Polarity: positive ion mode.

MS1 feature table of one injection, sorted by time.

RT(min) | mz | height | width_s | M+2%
4.56 | 435.088 | 3.7e1 | 3 | -
4.56 | 110.022 | 1.7e1 | 4 | -
4.60 | 111.025 | 2.9e1 | 7 | -
4.62 | 128.956 | 4.1e1 | 17 | -
4.62 | 141.960 | 3.8e1 | 4 | -
4.62 | 582.118 | 1.9e1 | 4 | -
4.62 | 607.129 | 1.8e1 | 5 | -
4.63 | 193.079 | 3.8e1 | 3 | -
4.64 | 233.074 | 5.5e1 | 3 | -
4.64 | 559.122 | 4.9e1 | 3 | -
4.64 | 554.190 | 3.3e1 | 4 | -
4.65 | 137.063 | 7.7e1 | 3 | -
4.65 | 359.128 | 5.6e1 | 5 | -
4.68 | 344.239 | 3.4e1 | 3 | -
4.68 | 667.132 | 3.3e1 | 3 | -
4.69 | 545.163 | 3.2e1 | 3 | -
4.69 | 141.964 | 2.8e1 | 4 | -
4.69 | 318.166 | 2.7e1 | 3 | -
4.70 | 113.968 | 5.7e1 | 34 | -
4.70 | 584.185 | 3.5e1 | 4 | -
4.70 | 565.122 | 2.0e1 | 9 | -
4.71 | 851.177 | 2.0e1 | 2 | -
4.72 | 169.983 | 1.4e1 | 3 | -
4.73 | 111.022 | 3.3e1 | 12 | -
4.73 | 963.205 | 1.5e1 | 3 | -
4.74 | 448.082 | 2.6e1 | 4 | -
4.74 | 102.021 | 2.0e1 | 4 | -
4.75 | 656.135 | 3.6e1 | 4 | -
4.76 | 596.134 | 4.1e1 | 5 | -
4.78 | 343.100 | 2.8e1 | 4 | -
4.78 | 325.087 | 1.6e1 | 5 | -
4.79 | 112.019 | 1.7e1 | 9 | -
4.81 | 596.125 | 4.7e1 | 5 | -
4.81 | 141.966 | 3.2e1 | 14 | -
4.81 | 111.985 | 1.7e1 | 11 | -
4.83 | 394.183 | 1.9e1 | 2 | -
4.84 | 165.052 | 4.8e1 | 3 | -
4.84 | 834.131 | 1.5e1 | 5 | -
4.85 | 855.074 | 7.6e1 | 3 | -
4.85 | 1601.293 | 7.4e1 | 3 | -
4.85 | 428.049 | 4.1e1 | 4 | -
4.85 | 828.097 | 2.0e1 | 5 | -
4.85 | 843.126 | 1.5e1 | 4 | -
4.85 | 854.066 | 6.2e1 | 4 | -
4.85 | 1625.214 | 5.4e1 | 4 | -
4.85 | 195.065 | 3.2e1 | 3 | -
4.85 | 812.578 | 2.4e1 | 4 | -
4.85 | 764.147 | 2.2e1 | 4 | -
4.86 | 795.068 | 5.5e1 | 3 | -
4.86 | 1512.273 | 3.9e1 | 3 | -
4.86 | 1624.197 | 3.2e1 | 4 | -
4.86 | 799.094 | 2.3e1 | 4 | -
4.87 | 1594.185 | 6.2e1 | 4 | -
4.87 | 1263.218 | 6.1e1 | 2 | -
4.87 | 809.106 | 4.5e1 | 3 | -
4.87 | 211.125 | 3.8e1 | 3 | -
4.87 | 1566.205 | 2.8e1 | 3 | -
4.88 | 797.601 | 5.6e1 | 2 | -
4.88 | 813.103 | 4.2e1 | 4 | -
4.88 | 649.032 | 3.2e1 | 3 | -
4.88 | 809.092 | 3.0e1 | 4 | -
4.89 | 648.027 | 3.0e1 | 4 | -
4.90 | 793.127 | 7.3e1 | 5 | -
4.90 | 625.123 | 4.5e1 | 9 | -
4.92 | 707.256 | 1.5e1 | 3 | -
4.94 | 301.060 | 5.2e1 | 3 | -
4.94 | 102.019 | 1.7e1 | 10 | -
4.96 | 607.129 | 2.4e1 | 4 | -
4.96 | 579.123 | 5.1e1 | 3 | -
4.96 | 495.097 | 4.9e1 | 4 | -
4.96 | 581.107 | 4.1e1 | 4 | -
4.96 | 158.003 | 3.6e1 | 12 | -
4.96 | 596.123 | 3.2e1 | 5 | -
4.97 | 568.127 | 2.2e1 | 3 | -
4.97 | 130.014 | 1.7e1 | 5 | -
4.98 | 182.190 | 6.2e1 | 4 | -
4.99 | 594.218 | 1.5e1 | 4 | -
4.99 | 115.966 | 1.5e1 | 4 | -
5.00 | 700.144 | 4.4e1 | 3 | -
5.00 | 111.023 | 3.9e1 | 24 | -
5.01 | 141.962 | 3.5e1 | 15 | -
5.01 | 624.228 | 3.4e1 | 4 | -
5.01 | 546.069 | 2.3e1 | 4 | -
5.02 | 569.276 | 7.6e1 | 4 | -
5.02 | 578.112 | 5.2e1 | 5 | -
5.03 | 189.092 | 4.6e1 | 3 | -
5.04 | 493.106 | 5.1e1 | 5 | -
5.04 | 638.133 | 4.0e1 | 3 | -
5.04 | 661.138 | 3.9e1 | 3 | -
5.04 | 110.025 | 1.7e1 | 4 | -
5.05 | 561.131 | 3.3e1 | 4 | -
5.05 | 237.103 | 2.6e1 | 2 | -
5.06 | 331.069 | 5.3e1 | 4 | -
5.07 | 589.150 | 4.8e1 | 4 | -
5.07 | 597.253 | 3.7e1 | 5 | -
5.07 | 113.968 | 5.8e1 | 22 | -
5.08 | 510.104 | 5.1e1 | 3 | -
5.08 | 689.152 | 2.9e1 | 3 | -
5.08 | 112.019 | 1.8e1 | 12 | -
5.09 | 630.031 | 1.4e1 | 3 | -
